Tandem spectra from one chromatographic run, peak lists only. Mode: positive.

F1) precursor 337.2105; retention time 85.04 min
129.1369: 99
141.0651: 59
193.0699: 41
209.2477: 193
220.2436: 124
221.1615: 79
239.2462: 58
254.3058: 172
277.3395: 143
278.2697: 195
278.9436: 22
301.2770: 53
307.3255: 119
319.3479: 1000
320.3457: 419
321.2987: 42

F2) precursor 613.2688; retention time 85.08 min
221.2635: 23
239.2503: 318
265.1080: 26
284.2575: 20
298.2011: 23
340.0366: 152
354.8650: 26
356.1545: 72
357.0913: 84
358.1712: 22
470.5275: 30
483.4792: 29
528.1019: 27
550.8464: 29
553.3820: 25
555.8790: 43
560.2718: 24
586.5092: 28
595.1552: 119
596.3024: 1000

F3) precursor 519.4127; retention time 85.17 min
157.0948: 202
193.0560: 186
205.2023: 202
235.0344: 210
255.0964: 416
262.2989: 257
263.3266: 195
279.2673: 177
301.1816: 299
363.0906: 155
369.3597: 228
401.0418: 174
408.4374: 314
431.4543: 212
433.2076: 173
434.8981: 160
459.2910: 587
460.1794: 231
461.3574: 384
462.3541: 190
463.2292: 297
475.7854: 163
482.3731: 180
484.3969: 280
490.2375: 280
501.4594: 1000
502.5671: 354
503.2484: 407

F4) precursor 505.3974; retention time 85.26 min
149.0285: 141
153.1714: 110
222.1862: 243
227.0125: 129
247.2990: 129
268.1062: 124
295.0697: 175
312.2036: 205
345.1226: 173
358.1025: 229
364.9266: 367
382.3616: 142
391.1917: 142
393.2104: 379
406.4196: 290
407.6942: 372
417.2522: 367
422.9648: 203
428.1865: 146
445.1548: 687
446.2065: 282
447.4751: 591
459.1760: 216
467.4156: 196
487.5168: 1000
488.3585: 788
489.2475: 172
497.2250: 971

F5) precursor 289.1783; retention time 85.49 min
106.1389: 1000
121.0134: 39
135.0960: 62
143.1523: 113
151.0672: 147
166.2070: 76
171.1211: 207
175.0368: 103
177.1890: 44
204.1798: 25
206.2460: 72
215.1738: 154
225.9951: 54
227.2234: 89
229.2644: 939
230.0483: 230
231.2306: 126
232.0345: 139
242.9140: 54
248.1012: 125
248.9569: 124
253.2163: 34
271.2831: 562
272.1680: 176

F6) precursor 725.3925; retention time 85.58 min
295.8051: 55
333.3986: 253
334.1151: 38
340.0735: 234
351.3606: 992
361.2193: 77
362.2523: 105
364.2866: 176
365.1541: 189
389.2632: 46
468.3774: 61
519.3837: 42
580.7158: 47
584.5288: 53
589.9058: 96
594.7506: 38
601.7070: 49
608.7538: 1000
627.6777: 161
628.6055: 54
666.4036: 822
667.6487: 48
679.9109: 70
706.2057: 63
707.0361: 135
707.8675: 447
708.5222: 516
717.1246: 81

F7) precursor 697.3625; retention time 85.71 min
322.3255: 44
323.3434: 984
340.0995: 254
378.3818: 27
413.4562: 25
424.4292: 21
458.2401: 21
484.4947: 21
543.6980: 49
550.8160: 42
552.6520: 60
562.1586: 39
566.5491: 22
573.6780: 22
580.7589: 191
589.5994: 49
599.5469: 35
609.4662: 27
611.5114: 27
614.6008: 41
627.3835: 35
633.9675: 24
638.4786: 52
639.5184: 64
675.4828: 39
678.8335: 110
680.3016: 1000

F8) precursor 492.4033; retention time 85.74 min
136.9943: 88
178.1270: 124
264.3144: 138
267.1780: 75
277.1651: 82
307.1903: 72
332.7567: 202
354.3660: 72
357.2476: 256
361.0675: 92
366.1063: 101
389.2523: 89
391.8278: 210
418.3405: 93
432.2428: 114
433.1870: 218
434.3413: 368
435.4209: 85
447.3891: 774
448.2730: 103
449.3044: 78
451.2204: 79
454.3687: 129
456.2233: 179
474.4252: 1000
475.5325: 175
476.3516: 115
484.5281: 114

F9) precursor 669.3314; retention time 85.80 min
277.3242: 96
283.3014: 30
295.2754: 648
311.3382: 50
312.3495: 21
339.9756: 272
398.4524: 33
436.2444: 32
524.6562: 22
538.6533: 40
552.6517: 175
605.8334: 24
606.5220: 21
609.7764: 29
611.4631: 26
650.9531: 116
652.2068: 1000

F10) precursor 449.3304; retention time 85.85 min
86.0935: 139
100.1107: 121
141.1560: 664
142.1353: 636
143.1304: 131
149.0811: 85
151.1198: 57
167.0366: 26
288.2007: 30
289.1641: 467
290.1463: 893
291.2156: 1000
306.9972: 44
308.1016: 222
309.1464: 317
332.2561: 40
335.1537: 28
337.2771: 53
361.3967: 28
371.2455: 40
376.2391: 59
389.1295: 26
393.2847: 35
406.0343: 42
407.4218: 31
419.9980: 26
431.5078: 91
432.2725: 89

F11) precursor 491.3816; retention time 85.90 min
138.1019: 68
178.9040: 73
237.1892: 66
256.0045: 224
269.2408: 89
281.1758: 138
301.0800: 68
307.2633: 169
329.8813: 72
334.0254: 125
341.2582: 138
358.3006: 102
366.3231: 97
376.6785: 174
379.1628: 76
391.9121: 123
405.9890: 81
407.3783: 92
416.0686: 117
431.3932: 213
432.2172: 141
433.3332: 389
434.4051: 105
435.2882: 156
447.3822: 109
453.1662: 280
473.5216: 1000
474.5800: 359

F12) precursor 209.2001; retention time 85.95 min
139.1376: 63
149.0175: 1000
167.0202: 515
191.0398: 827
209.2004: 196

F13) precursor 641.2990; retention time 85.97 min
267.3120: 432
283.2849: 41
296.3389: 24
339.9769: 159
452.8777: 20
524.9080: 63
583.5410: 37
609.7919: 28
622.8545: 73
624.2129: 1000

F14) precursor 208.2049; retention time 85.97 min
207.1933: 6
208.0440: 6
208.0990: 6
208.1195: 10
208.1354: 8
208.1688: 305
208.2052: 1000

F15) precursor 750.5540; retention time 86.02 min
283.7419: 102
361.2826: 201
364.3774: 223
385.3766: 97
387.4666: 188
390.2939: 1000
392.1975: 83
470.5268: 80
471.2338: 138
484.4155: 143
507.9174: 79
565.5979: 88
587.1185: 91
590.8120: 104
609.5034: 84
621.7123: 83
624.6434: 94
641.4357: 119
653.6583: 126
664.5459: 88
665.3839: 113
691.5657: 160
701.7758: 103
707.6530: 163
715.5685: 155
723.6882: 90
732.6999: 375
733.6927: 225

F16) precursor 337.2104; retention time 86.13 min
123.0086: 363
165.0971: 77
183.0850: 57
196.2094: 47
203.1089: 98
207.2626: 131
209.0681: 105
212.0963: 75
219.2291: 129
238.2565: 190
243.2121: 50
245.3005: 142
249.2707: 71
252.8425: 83
263.2075: 438
267.1600: 182
275.2865: 85
277.1808: 98
279.2491: 320
291.1419: 78
294.0854: 200
296.1384: 65
301.2987: 327
305.6768: 96
310.3535: 127
319.2343: 1000
320.1647: 77
321.2693: 109

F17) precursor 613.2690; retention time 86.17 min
239.2563: 364
264.3183: 37
283.0959: 30
311.3232: 28
314.1793: 38
339.2325: 60
340.0548: 272
355.1952: 82
356.2175: 75
357.2249: 80
358.2158: 82
359.2004: 30
367.3142: 29
492.3512: 28
528.1044: 69
537.2333: 27
550.6364: 66
553.4479: 48
556.5025: 38
557.4886: 59
577.3513: 29
578.2983: 28
581.3534: 38
586.4412: 28
594.1857: 38
595.5523: 496
596.3624: 1000
603.8379: 38

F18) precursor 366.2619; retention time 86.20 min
197.0596: 1000
203.9526: 460
210.0465: 543
246.9762: 505

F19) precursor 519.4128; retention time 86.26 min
183.0953: 248
195.1834: 138
305.8578: 122
311.2434: 184
330.9067: 282
357.0314: 156
378.2305: 129
379.3178: 226
385.3165: 154
389.2503: 174
391.4618: 174
393.1817: 198
433.8221: 139
443.2859: 176
444.4627: 180
459.4047: 539
462.4384: 188
473.5311: 210
475.3983: 319
476.4184: 169
477.9733: 324
482.7313: 210
483.4869: 226
484.5260: 119
492.4717: 404
501.5175: 1000
502.5816: 480
503.5870: 186

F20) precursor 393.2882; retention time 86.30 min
71.0503: 78
133.1780: 37
149.0706: 306
150.0190: 275
151.0279: 181
167.1195: 54
168.0034: 32
169.1291: 49
177.1105: 27
239.2950: 51
249.2454: 50
261.2539: 52
262.0235: 90
279.0530: 123
280.1780: 205
281.1996: 558
295.1205: 34
300.1803: 45
305.3152: 25
309.2431: 60
315.2099: 27
333.4054: 41
335.3064: 124
347.0547: 22
358.1537: 21
375.3212: 206
376.3590: 1000

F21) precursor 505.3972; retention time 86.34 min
121.1595: 249
258.3059: 174
262.2792: 168
270.3378: 241
281.2738: 233
283.0319: 418
284.0855: 128
312.3388: 138
323.2029: 141
329.3368: 306
334.2026: 217
345.3009: 760
350.1557: 147
386.9333: 126
391.2943: 179
405.3721: 571
419.7839: 164
420.8806: 452
445.3638: 311
447.3806: 977
448.3628: 263
450.3567: 387
461.2671: 129
487.4130: 911
488.2579: 1000
489.2248: 320
496.4485: 635
497.4441: 592

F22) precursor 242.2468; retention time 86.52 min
56.9967: 15
152.1877: 16
153.1129: 18
161.0239: 24
179.2049: 14
181.9714: 503
182.9983: 216
184.2320: 682
185.0696: 37
200.0347: 156
207.0924: 24
224.2529: 173
225.2608: 55
226.2790: 38
242.2473: 1000

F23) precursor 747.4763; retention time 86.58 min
184.0721: 70
301.1731: 229
469.3469: 1000
470.0860: 49
606.5542: 112
730.5848: 49
739.2628: 25

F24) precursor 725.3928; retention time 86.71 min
265.2163: 51
340.0760: 173
351.4031: 854
361.4031: 47
362.3186: 45
364.3806: 193
365.4197: 198
471.9785: 60
515.9692: 60
580.7600: 69
589.3311: 67
601.4427: 48
605.9227: 66
608.8273: 816
609.6853: 48
613.6019: 52
624.7860: 50
627.7216: 203
638.6367: 63
640.2070: 45
662.2281: 57
665.3235: 169
666.5743: 529
667.6150: 115
690.6179: 101
707.0435: 221
708.1595: 1000
716.3889: 78

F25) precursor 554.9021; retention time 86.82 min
123.0950: 40
181.0954: 22
215.1811: 30
270.1519: 41
297.1937: 113
313.3394: 65
327.2284: 28
341.2603: 43
355.3923: 22
363.3478: 38
364.2079: 22
367.1375: 28
371.2348: 28
407.2473: 28
423.8454: 32
425.2595: 28
434.3797: 27
467.3093: 52
469.4181: 110
470.3484: 279
479.4258: 27
496.9757: 62
498.1707: 28
521.7283: 35
527.4427: 22
537.0341: 496
537.9087: 1000
538.5974: 24

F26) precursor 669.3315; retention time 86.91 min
195.1752: 26
277.2766: 42
283.3439: 31
295.2884: 722
311.3585: 46
340.1021: 159
436.1093: 26
552.7291: 128
650.9524: 125
652.2478: 1000

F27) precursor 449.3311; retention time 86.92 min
86.1004: 211
141.0871: 866
142.1215: 682
149.0718: 56
149.9283: 46
151.0900: 83
289.0443: 321
290.1645: 1000
291.1394: 912
307.2516: 94
308.3412: 132
309.2462: 359
332.0001: 46
376.2560: 28
389.2699: 55
391.2376: 67
393.4039: 28
411.3008: 25
431.3854: 261
432.6542: 76

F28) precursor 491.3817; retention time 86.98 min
133.1225: 134
168.0229: 183
190.8381: 122
215.2643: 116
224.1131: 268
259.1002: 178
270.2239: 150
295.1133: 146
355.8987: 192
385.3218: 138
403.1182: 238
406.2842: 131
417.1758: 129
423.8578: 108
431.0917: 522
432.4315: 163
434.2399: 347
435.3613: 296
437.5235: 113
440.3111: 108
444.4945: 234
455.4225: 230
456.1482: 240
464.3202: 214
473.3961: 1000
474.2396: 807
479.8003: 173
483.1974: 624

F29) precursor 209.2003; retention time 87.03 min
100.1071: 37
149.0323: 1000
166.9896: 503
191.0236: 829

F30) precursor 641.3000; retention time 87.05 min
137.1221: 27
249.2451: 28
267.2475: 492
267.8533: 28
283.2119: 28
312.3390: 22
340.0343: 161
440.3242: 38
524.6987: 24
525.8561: 22
555.2977: 64
583.4813: 27
585.5122: 26
622.2393: 29
622.8818: 131
624.2248: 1000

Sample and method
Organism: Homo sapiens
Acquired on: LTQ Orbitrap Velos
Preparation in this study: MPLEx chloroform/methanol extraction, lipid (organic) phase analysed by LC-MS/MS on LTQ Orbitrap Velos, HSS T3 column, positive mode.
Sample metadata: material: primary human microvascular endothelial cells; method: lipidomics, positive mode, HSS T3 column, LTQ Orbitrap Velos; time: 24 h; treatment: icMERS-CoV infection; extract: MPLEx chloroform phase (lipids)
Data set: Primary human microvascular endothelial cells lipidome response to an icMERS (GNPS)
